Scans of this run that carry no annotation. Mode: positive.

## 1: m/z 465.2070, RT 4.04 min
vs (> 60 %):
449.275 / 448.208 / 447.272 / 385.243 / 356.983 / 259.070 / 227.110 / 225.127
s (25–60 %):
448.126 / 385.281 / 289.160 / 276.093 / 213.106 / 210.105 / 208.051 / 190.169 / 189.147 / 112.112

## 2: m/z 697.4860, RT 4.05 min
vs (> 60 %):
486.249
s (25–60 %):
692.685 / 688.728 / 680.084 / 676.784 / 674.244 / 672.842 / 653.298 / 635.377 / 635.224 / 555.266 / 488.214 / 486.274 / 467.240 / 435.350 / 391.280 / 336.100 / 127.043

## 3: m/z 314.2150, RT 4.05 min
vs (> 60 %):
114.092
m (5–25 %):
314.214 / 232.132 / 217.093 / 214.188 / 186.093 / 172.011 / 166.122 / 149.988 / 143.054 / 139.116 / 124.039 / 122.064 / 121.104 / 115.099 / 100.113 / 93.068 / 86.102

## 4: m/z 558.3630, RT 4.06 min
vs (> 60 %):
100.114
m (5–25 %):
504.658 / 484.252 / 466.135 / 459.279 / 440.249 / 429.996 / 417.204 / 390.185 / 347.141 / 339.208 / 325.098 / 272.169 / 253.167 / 178.124 / 133.088 / 89.060 / 83.086

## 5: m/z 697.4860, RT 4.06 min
vs (> 60 %):
486.277 / 293.087
s (25–60 %):
680.199 / 662.316 / 600.212 / 566.128 / 521.255 / 486.251 / 475.583 / 472.187 / 461.131 / 439.136 / 434.252 / 394.039 / 392.203 / 367.144 / 312.102 / 230.125

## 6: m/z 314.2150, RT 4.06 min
vs (> 60 %):
114.091
m (5–25 %):
297.018 / 271.119 / 251.142 / 243.127 / 215.046 / 211.123 / 211.114 / 205.066 / 171.035 / 169.099 / 165.019 / 139.118 / 138.124 / 121.103 / 121.039 / 112.106 / 84.082

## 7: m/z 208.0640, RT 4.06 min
vs (> 60 %):
84.963 / 84.958
s (25–60 %):
193.086
m (5–25 %):
193.096 / 192.093 / 192.081 / 167.053 / 165.071 / 159.055 / 153.072 / 152.037 / 111.070 / 111.061 / 110.062 / 107.040 / 96.061 / 79.063
w (≤ 5 %):
96.053

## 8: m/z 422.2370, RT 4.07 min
vs (> 60 %):
294.214
s (25–60 %):
405.207
m (5–25 %):
376.232 / 363.231 / 363.170 / 352.171 / 342.122 / 314.144 / 303.131 / 294.229 / 283.212 / 269.058 / 255.214 / 204.147 / 195.034 / 183.117 / 181.105 / 127.076

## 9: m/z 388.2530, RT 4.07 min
vs (> 60 %):
116.109
s (25–60 %):
370.219 / 132.101
m (5–25 %):
388.259 / 339.090 / 319.174 / 299.144 / 280.113 / 275.109 / 267.148 / 259.106 / 243.044 / 217.110 / 157.132 / 133.115 / 133.108 / 114.089 / 86.098

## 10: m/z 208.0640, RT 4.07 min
vs (> 60 %):
84.961
m (5–25 %):
193.086 / 192.083 / 167.057 / 152.030 / 140.045 / 110.062
w (≤ 5 %):
193.069 / 166.087 / 166.059 / 166.049 / 166.042 / 141.072 / 134.046 / 123.042 / 111.064 / 103.060 / 91.054

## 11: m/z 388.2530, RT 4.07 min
vs (> 60 %):
132.103 / 116.107
s (25–60 %):
229.191 / 116.113
m (5–25 %):
371.238 / 370.218 / 325.230 / 288.049 / 284.138 / 257.187 / 253.058 / 225.166 / 209.097 / 207.070 / 197.113 / 143.120 / 88.037 / 86.098

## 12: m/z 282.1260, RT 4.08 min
vs (> 60 %):
200.085 / 200.074 / 173.071
s (25–60 %):
200.065
m (5–25 %):
247.152 / 211.138 / 201.087 / 201.073 / 200.098 / 182.066 / 180.079 / 174.074 / 161.095 / 143.970 / 143.122 / 133.054 / 126.063 / 81.077

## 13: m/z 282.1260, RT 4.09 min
vs (> 60 %):
200.073
m (5–25 %):
210.064 / 204.103 / 201.088 / 201.077 / 201.069 / 200.097 / 200.088 / 198.061 / 191.077 / 182.061 / 173.072 / 172.072 / 158.982 / 154.062
w (≤ 5 %):
206.127 / 173.123 / 121.026

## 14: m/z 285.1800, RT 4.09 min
vs (> 60 %):
112.114
m (5–25 %):
213.166 / 204.061 / 203.077 / 198.011 / 187.074 / 169.082 / 163.079 / 157.130 / 155.091 / 139.042 / 136.039 / 132.107 / 128.116 / 128.105 / 116.057 / 83.085 / 81.074

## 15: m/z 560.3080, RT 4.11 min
vs (> 60 %):
133.085
s (25–60 %):
551.820 / 543.312 / 385.181 / 295.169 / 162.099 / 155.073
m (5–25 %):
543.166 / 464.155 / 455.243 / 305.169 / 261.144 / 177.114 / 155.080 / 155.063 / 133.094 / 90.070 / 89.065

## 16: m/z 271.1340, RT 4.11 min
vs (> 60 %):
130.053
s (25–60 %):
183.157 / 166.122 / 100.111 / 84.043
m (5–25 %):
224.110 / 212.133 / 211.074 / 197.142 / 184.152 / 183.147 / 166.136 / 162.032 / 128.114 / 126.060 / 111.043 / 84.047 / 81.074

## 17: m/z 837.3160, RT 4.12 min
vs (> 60 %):
837.316
m (5–25 %):
661.283
w (≤ 5 %):
662.285 / 382.153

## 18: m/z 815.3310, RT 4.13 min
vs (> 60 %):
477.248
s (25–60 %):
315.198 / 297.186 / 211.114
m (5–25 %):
478.263 / 478.243 / 459.241 / 316.202 / 298.189 / 229.127 / 229.118
w (≤ 5 %):
280.175 / 279.173 / 230.126 / 212.115 / 202.039

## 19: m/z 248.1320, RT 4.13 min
vs (> 60 %):
166.066 / 151.050 / 138.070 / 120.081
s (25–60 %):
219.105 / 218.104 / 203.157 / 166.089 / 166.057 / 148.084 / 112.114 / 91.057
m (5–25 %):
233.116 / 231.107 / 218.096 / 166.083 / 133.053 / 107.071

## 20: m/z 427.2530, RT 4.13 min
vs (> 60 %):
410.266 / 409.160 / 391.178 / 359.136 / 310.661 / 310.174 / 297.188 / 257.165 / 220.094 / 218.117 / 215.066 / 181.044 / 139.137 / 137.102 / 114.093 / 112.118
s (25–60 %):
283.115 / 155.129

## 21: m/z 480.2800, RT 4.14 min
vs (> 60 %):
420.219 / 365.133 / 215.093
s (25–60 %):
435.103 / 399.183 / 392.196 / 370.147 / 352.259 / 347.126 / 340.074 / 327.075 / 252.179 / 245.172 / 195.040 / 127.129 / 114.098 / 72.082 / 69.077

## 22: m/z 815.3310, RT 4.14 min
vs (> 60 %):
477.249
s (25–60 %):
315.193 / 229.124 / 211.113
m (5–25 %):
815.339 / 550.250 / 478.255 / 337.662 / 315.208 / 297.193 / 297.180 / 279.176
w (≤ 5 %):
459.246 / 451.735 / 316.193 / 298.194 / 230.128 / 212.119

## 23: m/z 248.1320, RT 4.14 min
vs (> 60 %):
166.063
s (25–60 %):
151.051 / 120.082
m (5–25 %):
248.134 / 233.124 / 232.109 / 219.097 / 218.095 / 148.076 / 146.061 / 138.074 / 138.067 / 133.061 / 122.060 / 112.115 / 103.058 / 79.054 / 55.058

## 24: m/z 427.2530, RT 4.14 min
vs (> 60 %):
114.094
s (25–60 %):
409.242 / 375.258 / 357.081 / 344.242 / 342.740 / 342.173 / 166.039 / 133.111 / 120.084 / 72.080
m (5–25 %):
337.680 / 281.034 / 250.132 / 204.116 / 193.017 / 182.119 / 175.084

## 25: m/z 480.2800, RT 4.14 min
vs (> 60 %):
435.223 / 180.081
s (25–60 %):
463.250 / 463.194 / 404.203 / 400.109 / 398.268 / 380.112 / 370.683 / 368.263 / 346.155 / 317.086 / 260.081 / 245.164 / 243.133 / 212.830 / 173.116 / 70.066

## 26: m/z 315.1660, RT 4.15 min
vs (> 60 %):
269.190 / 251.184 / 211.155
s (25–60 %):
269.199 / 241.194 / 223.152 / 209.134 / 196.128 / 183.123 / 158.113 / 155.088 / 147.083
m (5–25 %):
213.129 / 210.137 / 209.145 / 171.116 / 169.110 / 143.084

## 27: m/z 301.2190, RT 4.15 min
vs (> 60 %):
100.113
s (25–60 %):
100.119
m (5–25 %):
284.058 / 265.225 / 265.019 / 247.201 / 243.957 / 241.133 / 219.085 / 196.080 / 186.105 / 181.069 / 173.109 / 166.128 / 166.121 / 149.104 / 101.114 / 55.055

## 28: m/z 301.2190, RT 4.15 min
vs (> 60 %):
100.115
m (5–25 %):
284.213 / 284.145 / 284.042 / 247.105 / 218.183 / 209.110 / 202.050 / 200.155 / 195.109 / 179.043 / 166.128 / 166.119 / 128.070 / 121.104 / 119.087 / 111.058 / 70.059

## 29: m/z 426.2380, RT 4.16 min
vs (> 60 %):
385.162
s (25–60 %):
380.267 / 351.757 / 264.164 / 192.108
m (5–25 %):
410.256 / 409.182 / 385.140 / 368.050 / 341.156 / 257.201 / 255.121 / 244.161 / 218.124 / 183.084 / 152.077 / 114.093 / 72.082

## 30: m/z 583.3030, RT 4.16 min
vs (> 60 %):
421.279
s (25–60 %):
566.393 / 537.315 / 484.238 / 484.188 / 470.347 / 452.355 / 369.198 / 345.653 / 262.146 / 244.135 / 207.072 / 103.044
m (5–25 %):
523.300 / 398.191 / 341.250 / 228.155 / 98.025

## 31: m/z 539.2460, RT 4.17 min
vs (> 60 %):
503.297 / 445.329 / 442.250 / 389.068 / 172.117 / 86.102
s (25–60 %):
520.088 / 441.205 / 406.230 / 383.099 / 341.124 / 289.680 / 284.160 / 266.220 / 209.127 / 197.134 / 180.116 / 67.058

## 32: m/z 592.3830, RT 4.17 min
vs (> 60 %):
525.280 / 432.312 / 413.037 / 147.088
s (25–60 %):
587.289 / 575.208 / 572.182 / 540.792 / 525.302 / 492.289 / 485.261 / 463.658 / 460.194 / 426.103 / 302.750 / 240.170 / 203.109 / 156.081

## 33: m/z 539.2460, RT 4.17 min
vs (> 60 %):
522.312 / 442.207 / 435.207 / 380.979 / 294.141 / 169.136 / 160.111

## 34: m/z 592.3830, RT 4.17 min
vs (> 60 %):
525.287
s (25–60 %):
575.244 / 432.312
m (5–25 %):
579.777 / 575.411 / 574.231 / 531.151 / 524.082 / 492.174 / 462.781 / 461.240 / 459.214 / 458.153 / 455.305 / 287.171 / 283.161 / 132.967 / 115.088

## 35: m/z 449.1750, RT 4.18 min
vs (> 60 %):
391.194 / 261.133
s (25–60 %):
439.389 / 432.306 / 432.281 / 432.248 / 407.217 / 405.241 / 394.235 / 387.197 / 349.171 / 319.134 / 315.147 / 271.151 / 261.123 / 258.097 / 185.103 / 117.075

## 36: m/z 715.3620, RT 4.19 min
vs (> 60 %):
699.296 / 672.969 / 568.233 / 559.757 / 152.061
s (25–60 %):
706.775 / 670.217 / 646.161 / 636.661 / 623.230 / 607.856 / 580.353 / 576.747 / 576.217 / 416.098 / 352.101 / 245.129 / 99.059

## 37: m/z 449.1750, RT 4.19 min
vs (> 60 %):
432.320 / 391.191 / 261.129
s (25–60 %):
413.243 / 408.957 / 405.206 / 391.205 / 360.074 / 351.291 / 336.187 / 333.193 / 329.113 / 319.133 / 304.190 / 299.208 / 242.097 / 233.083 / 208.115

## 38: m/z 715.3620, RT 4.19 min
vs (> 60 %):
715.372
m (5–25 %):
627.269 / 583.634
w (≤ 5 %):
711.904 / 698.185 / 697.197 / 674.742 / 672.096 / 650.789 / 555.386 / 531.492 / 509.659 / 509.387 / 507.751 / 489.090 / 480.265 / 196.141 / 86.039

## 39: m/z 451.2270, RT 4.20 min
vs (> 60 %):
434.267 / 429.897 / 411.079 / 360.183 / 307.860 / 257.185 / 223.149 / 193.005 / 182.068 / 110.077
s (25–60 %):
394.212 / 289.232 / 198.093 / 185.136 / 159.096 / 120.086 / 98.059 / 98.016

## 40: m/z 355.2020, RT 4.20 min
vs (> 60 %):
355.207 / 114.092
s (25–60 %):
146.059
m (5–25 %):
303.103 / 285.138 / 274.113 / 274.073 / 268.128 / 248.063 / 245.184 / 242.100 / 237.101 / 229.117 / 213.191 / 198.058 / 172.077 / 120.082 / 112.109

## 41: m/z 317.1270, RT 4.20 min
vs (> 60 %):
317.132 / 271.212 / 253.191
s (25–60 %):
299.205 / 254.202 / 253.201 / 245.136 / 218.127 / 207.077 / 203.150 / 197.138 / 176.114 / 173.130 / 159.122 / 112.112 / 105.071
m (5–25 %):
246.070 / 147.083

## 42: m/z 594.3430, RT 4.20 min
vs (> 60 %):
432.312
s (25–60 %):
432.326
m (5–25 %):
577.374 / 527.251 / 526.299 / 510.305 / 507.900 / 496.230 / 481.281 / 433.324 / 433.307 / 388.082 / 359.123 / 357.254 / 274.164 / 263.184 / 259.106 / 160.051

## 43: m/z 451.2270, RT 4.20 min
vs (> 60 %):
409.698 / 394.196 / 387.260 / 163.114
s (25–60 %):
434.180 / 433.195 / 420.170 / 412.032 / 411.031 / 393.236 / 392.282 / 299.082 / 293.124 / 277.128 / 271.136 / 250.178 / 210.141 / 87.002

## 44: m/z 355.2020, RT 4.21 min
vs (> 60 %):
114.094
s (25–60 %):
338.216 / 199.196 / 89.063
m (5–25 %):
276.134 / 266.154 / 263.078 / 256.125 / 245.007 / 241.188 / 237.120 / 210.097 / 154.126 / 146.071 / 146.061 / 115.029 / 103.059 / 100.115

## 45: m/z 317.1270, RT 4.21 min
vs (> 60 %):
271.206 / 259.153 / 253.197
s (25–60 %):
213.162 / 197.131 / 191.127 / 171.116 / 145.108
m (5–25 %):
300.194 / 261.048 / 254.201 / 215.150 / 189.062 / 173.104 / 159.120 / 155.086 / 146.067 / 141.064

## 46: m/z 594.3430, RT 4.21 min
vs (> 60 %):
594.335
s (25–60 %):
526.285 / 432.319 / 279.197
m (5–25 %):
585.369 / 578.317 / 557.758 / 554.209 / 551.323 / 538.788 / 475.288 / 471.171 / 432.160 / 429.209 / 408.282 / 388.138 / 265.105 / 217.094

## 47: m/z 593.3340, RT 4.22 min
vs (> 60 %):
525.284
m (5–25 %):
576.343 / 575.356 / 572.209 / 548.278 / 542.281 / 533.213 / 526.290 / 460.235 / 448.652 / 445.674 / 442.697 / 432.295 / 432.186 / 408.175 / 276.951 / 265.243 / 188.116

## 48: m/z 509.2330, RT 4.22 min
vs (> 60 %):
458.261 / 247.063
s (25–60 %):
495.481 / 493.233 / 493.199 / 456.166 / 449.160 / 401.071 / 397.208 / 382.104 / 379.114 / 367.177 / 345.058 / 311.181 / 285.097 / 285.086 / 96.044 / 86.100

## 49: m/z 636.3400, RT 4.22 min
vs (> 60 %):
620.351 / 564.153 / 560.931 / 502.898 / 475.239 / 462.117 / 405.143 / 386.937 / 370.719 / 313.145 / 238.093 / 226.129 / 188.068 / 178.118 / 173.055 / 163.045
s (25–60 %):
547.231 / 382.135

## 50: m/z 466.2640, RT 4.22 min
vs (> 60 %):
309.181 / 209.165 / 114.091
s (25–60 %):
449.229 / 448.312 / 431.255 / 427.007 / 422.299 / 407.252 / 393.153 / 384.224 / 379.058 / 302.094 / 294.217 / 294.167 / 221.108 / 196.068 / 167.038

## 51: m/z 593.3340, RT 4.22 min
vs (> 60 %):
525.286
s (25–60 %):
526.291
m (5–25 %):
575.341 / 553.259 / 548.272 / 547.272 / 536.529 / 519.017 / 455.886 / 453.149 / 395.134 / 106.048
w (≤ 5 %):
543.262 / 429.153 / 391.115 / 381.696 / 349.181 / 266.124

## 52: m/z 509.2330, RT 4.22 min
vs (> 60 %):
391.676
s (25–60 %):
492.247 / 475.213 / 475.141 / 467.053 / 436.190 / 409.318 / 340.152 / 302.033 / 301.684 / 295.120 / 285.105 / 201.121 / 200.105 / 177.054 / 165.056 / 148.135 / 122.108

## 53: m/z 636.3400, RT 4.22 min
vs (> 60 %):
546.165 / 431.058 / 298.285 / 151.095
s (25–60 %):
619.351 / 618.185 / 523.085 / 502.147 / 495.218 / 456.216 / 434.222 / 342.068 / 241.082 / 239.189 / 223.159 / 208.124 / 139.095 / 70.071

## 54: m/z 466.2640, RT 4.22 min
vs (> 60 %):
407.250 / 357.294 / 337.089 / 336.231 / 296.205 / 294.186
s (25–60 %):
421.151 / 400.450 / 340.275 / 338.239 / 322.230 / 311.204 / 297.085 / 295.079 / 253.123 / 209.173 / 181.985 / 147.088

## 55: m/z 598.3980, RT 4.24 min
vs (> 60 %):
580.408 / 453.348 / 227.176
s (25–60 %):
581.394 / 341.254 / 340.266 / 244.202
m (5–25 %):
468.330 / 468.316 / 455.337 / 454.354 / 454.332 / 358.274 / 357.284 / 355.087 / 228.164 / 228.152 / 108.060

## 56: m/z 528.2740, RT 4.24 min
vs (> 60 %):
467.126 / 369.236 / 201.120 / 158.080
s (25–60 %):
518.882 / 511.257 / 484.197 / 423.180 / 392.721 / 366.202 / 357.905 / 297.242 / 276.158 / 259.099 / 234.077 / 196.076 / 185.074 / 95.012

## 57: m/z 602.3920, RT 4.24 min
vs (> 60 %):
100.111
s (25–60 %):
589.281 / 100.118
m (5–25 %):
602.388 / 588.305 / 587.325 / 539.332 / 495.673 / 471.075 / 460.264 / 403.208 / 346.096 / 319.230 / 256.119 / 243.132 / 177.116 / 177.107 / 89.061

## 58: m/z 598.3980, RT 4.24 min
vs (> 60 %):
580.398 / 453.352
s (25–60 %):
581.419 / 581.390 / 580.421 / 467.320 / 341.241 / 227.185
m (5–25 %):
481.169 / 468.327 / 455.341 / 454.357 / 454.334 / 340.254 / 244.214 / 244.203 / 227.175 / 209.168

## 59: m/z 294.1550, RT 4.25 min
vs (> 60 %):
238.122
m (5–25 %):
239.126 / 220.111 / 205.088
w (≤ 5 %):
224.110 / 223.106 / 223.095 / 210.129 / 196.109 / 195.108

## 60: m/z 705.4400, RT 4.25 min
vs (> 60 %):
705.450
w (≤ 5 %):
700.591 / 700.375 / 684.884 / 678.010 / 667.889 / 660.179 / 646.275 / 643.253 / 634.647 / 630.966 / 590.284 / 580.183 / 563.285 / 554.228 / 526.206 / 444.189 / 70.070

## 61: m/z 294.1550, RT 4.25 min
vs (> 60 %):
238.123
m (5–25 %):
239.125 / 223.099 / 220.114 / 205.091
w (≤ 5 %):
279.166 / 276.179 / 218.094 / 210.125 / 196.104 / 195.105 / 149.027

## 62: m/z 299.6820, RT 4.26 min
vs (> 60 %):
114.093
m (5–25 %):
283.132 / 226.094 / 218.085 / 208.120 / 187.074 / 182.100 / 172.117 / 171.126 / 161.087 / 139.005 / 132.104 / 115.098 / 101.069 / 100.112 / 96.079 / 87.063 / 79.056

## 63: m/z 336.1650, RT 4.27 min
vs (> 60 %):
112.112
s (25–60 %):
255.171
m (5–25 %):
318.186 / 276.172 / 236.993 / 236.116 / 235.157 / 206.090 / 193.004 / 173.093 / 164.117 / 158.115 / 149.022 / 143.065 / 137.075 / 120.083 / 113.116 / 109.109

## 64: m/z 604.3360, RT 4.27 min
vs (> 60 %):
133.088
s (25–60 %):
587.336 / 99.048 / 89.062
m (5–25 %):
588.329 / 587.317 / 569.240 / 551.303 / 446.177 / 287.162 / 261.136 / 219.126 / 217.110 / 177.111 / 173.081 / 155.071 / 131.075 / 111.042

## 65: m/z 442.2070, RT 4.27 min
vs (> 60 %):
360.165 / 360.148 / 343.139 / 215.119 / 100.112
s (25–60 %):
438.829 / 382.220 / 372.245 / 335.195 / 335.080 / 325.115 / 285.144 / 280.155 / 279.205 / 273.124 / 208.143 / 128.111 / 112.111

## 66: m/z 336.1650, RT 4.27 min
vs (> 60 %):
112.113
m (5–25 %):
318.183 / 255.180 / 255.166 / 236.993 / 83.087
w (≤ 5 %):
319.165 / 254.966 / 237.007 / 236.106 / 224.100 / 218.131 / 173.092 / 155.084 / 151.080 / 137.074 / 130.074 / 81.072

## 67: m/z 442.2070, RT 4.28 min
vs (> 60 %):
360.161 / 286.146 / 273.125 / 271.142
s (25–60 %):
333.166 / 314.169 / 297.146 / 280.152 / 265.058 / 227.174 / 226.141 / 220.142 / 220.130 / 208.149 / 204.040 / 178.125 / 112.094 / 70.064

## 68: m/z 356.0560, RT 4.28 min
vs (> 60 %):
114.091
s (25–60 %):
149.031 / 149.023 / 115.101
m (5–25 %):
353.002 / 340.247 / 339.281 / 295.188 / 294.169 / 241.198 / 214.090 / 204.988 / 204.976 / 196.170 / 167.037 / 128.068 / 100.114 / 81.071

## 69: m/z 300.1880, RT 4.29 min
vs (> 60 %):
114.094
m (5–25 %):
300.184 / 239.187 / 237.016 / 219.051 / 209.131 / 195.074 / 182.159 / 179.173 / 173.132 / 154.126 / 153.059 / 141.118 / 131.092 / 128.107 / 87.057 / 86.097 / 69.068

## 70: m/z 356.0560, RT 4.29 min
vs (> 60 %):
114.092
s (25–60 %):
213.192 / 204.984 / 149.025
m (5–25 %):
352.995 / 340.259 / 339.197 / 240.198 / 210.155 / 204.974 / 182.160 / 174.081 / 158.120 / 158.076 / 150.030 / 148.121 / 112.117 / 84.054

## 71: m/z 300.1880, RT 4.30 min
vs (> 60 %):
114.091
m (5–25 %):
227.127 / 210.156 / 206.162 / 206.115 / 196.072 / 190.038 / 165.081 / 163.149 / 155.131 / 143.123 / 140.108 / 138.086 / 115.104 / 115.091 / 100.119 / 96.079 / 69.068

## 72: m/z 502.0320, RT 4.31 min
vs (> 60 %):
385.979 / 385.963 / 149.023
s (25–60 %):
386.978 / 341.981 / 295.989 / 295.978 / 279.985
m (5–25 %):
449.265 / 357.020 / 340.185 / 289.191 / 270.007 / 262.049 / 251.988 / 242.004 / 207.070 / 173.106

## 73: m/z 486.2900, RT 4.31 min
vs (> 60 %):
341.243
s (25–60 %):
228.160 / 114.090
m (5–25 %):
468.326 / 468.301 / 342.250 / 323.236 / 245.181 / 229.160 / 227.181 / 210.151 / 114.101
w (≤ 5 %):
358.263 / 356.232 / 223.148 / 209.165 / 203.141 / 157.140

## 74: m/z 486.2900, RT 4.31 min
vs (> 60 %):
341.243 / 228.161
s (25–60 %):
114.092
m (5–25 %):
468.318 / 444.997 / 355.220 / 342.250 / 323.233 / 245.194 / 245.184 / 229.165 / 209.165
w (≤ 5 %):
469.309 / 468.286 / 359.771 / 210.144 / 158.091 / 115.097

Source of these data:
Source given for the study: cover crops
Preparation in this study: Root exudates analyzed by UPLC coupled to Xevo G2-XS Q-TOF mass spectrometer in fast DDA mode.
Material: root exudate
Title: CoverCrop RootExudates LCMS/MS DDA
